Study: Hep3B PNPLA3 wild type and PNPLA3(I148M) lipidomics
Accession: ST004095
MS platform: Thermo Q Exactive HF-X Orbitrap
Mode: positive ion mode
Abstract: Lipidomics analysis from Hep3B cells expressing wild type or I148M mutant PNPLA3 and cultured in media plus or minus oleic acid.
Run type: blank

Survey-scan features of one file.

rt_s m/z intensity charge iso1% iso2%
1343 423.419 1.3e5 - - -
1343 757.693 1.2e5 - - -
1343 637.557 1.2e5 - - -
1343 663.610 1.2e5 - - -
1343 719.616 1.2e5 - - -
1344 421.201 2.0e5 - - -
1344 982.863 1.7e5 - - -
1344 881.945 1.5e5 - - -
1344 681.685 1.4e5 - - -
1344 272.222 1.3e5 - - -
1344 605.604 1.3e5 - - -
1344 496.385 1.1e5 - - -
1345 710.690 1.7e5 - - -
1345 708.494 1.6e5 - - -
1345 292.284 1.2e5 - - -
1345 709.614 1.2e5 - - -
1346 538.509 1.7e5 - - -
1346 759.522 1.4e5 - - -
1346 314.269 1.2e5 - - -
1346 1022.104 1.2e5 - - -
1346 622.603 1.2e5 - - -
1346 777.576 1.1e5 - - -
1347 400.254 1.7e5 - - -
1347 230.175 1.5e5 - - -
1347 207.159 1.2e5 - - -
1347 925.971 9.9e4 - - -
1348 816.719 1.4e5 - - -
1348 356.909 1.2e5 - - -
1348 476.306 1.1e5 - - -
1348 715.598 1.1e5 - - -
1348 707.635 1.1e5 - - -
1348 387.216 1.0e5 - - -
1349 336.326 1.5e5 - - -
1349 209.117 1.4e5 - - -
1349 518.259 1.2e5 - - -
1349 300.290 1.2e5 - - -
1349 848.631 1.2e5 - - -
1349 495.477 9.6e4 - - -
1349 225.196 9.2e4 - - -
1349 439.231 1.8e5 - - -
1349 286.246 1.4e5 - - -
1349 243.019 1.2e5 - - -
1349 229.191 8.8e4 - - -
1350 635.578 1.6e5 - - -
1350 409.371 1.6e5 - - -
1350 464.357 1.4e5 - - -
1350 310.310 1.3e5 - - -
1350 267.195 1.2e5 - - -
1350 293.174 1.2e5 - - -
1350 689.637 1.2e5 - - -
1350 281.173 1.1e5 - - -
1350 424.212 1.0e5 - - -
1351 261.131 1.7e5 - - -
1351 566.543 1.7e5 - - -
1351 994.071 1.5e5 - - -
1351 594.573 1.5e5 - - -
1351 393.298 1.5e5 - - -
1351 594.600 1.5e5 - - -
1351 289.180 1.4e5 - - -
1351 759.714 1.4e5 - - -
1351 223.169 1.4e5 - - -
1351 637.595 1.4e5 - - -
1351 698.650 1.2e5 - - -
1351 432.238 1.2e5 - - -
1352 465.448 1.5e5 - - -
1352 725.517 1.0e5 - - -
1353 880.942 1.6e5 - - -
1353 353.249 1.5e5 - - -
1353 505.510 1.4e5 - - -
1353 239.128 1.4e5 - - -
1353 269.175 1.3e5 - - -
1353 235.100 1.3e5 - - -
1353 497.440 1.2e5 - - -
1353 380.975 1.1e5 - - -
1354 909.977 1.9e5 - - -
1354 507.514 1.9e5 - - -
1354 271.169 1.6e5 - - -
1354 218.139 1.4e5 - - -
1354 761.648 1.3e5 - - -
1354 261.110 1.3e5 - - -
1354 748.666 1.3e5 - - -
1354 319.284 1.2e5 - - -
1354 248.124 1.2e5 - - -
1354 353.136 1.1e5 - - -
1355 327.252 1.5e5 - - -
1355 1012.013 1.5e5 - - -
1356 565.462 1.7e5 - - -
1356 820.713 1.6e5 - - -
1356 616.490 1.2e5 - - -
1356 642.602 1.2e5 - - -
1356 216.923 1.1e5 - - -
1356 605.604 1.1e5 - - -
1356 265.189 1.0e5 - - -
1356 1030.925 9.8e4 - - -
1356 668.665 8.5e4 - - -
1357 649.631 2.0e5 - - -
1357 271.227 1.5e5 - - -
1357 775.711 1.4e5 - - -
1357 709.613 1.3e5 - - -
1357 722.588 1.3e5 - - -
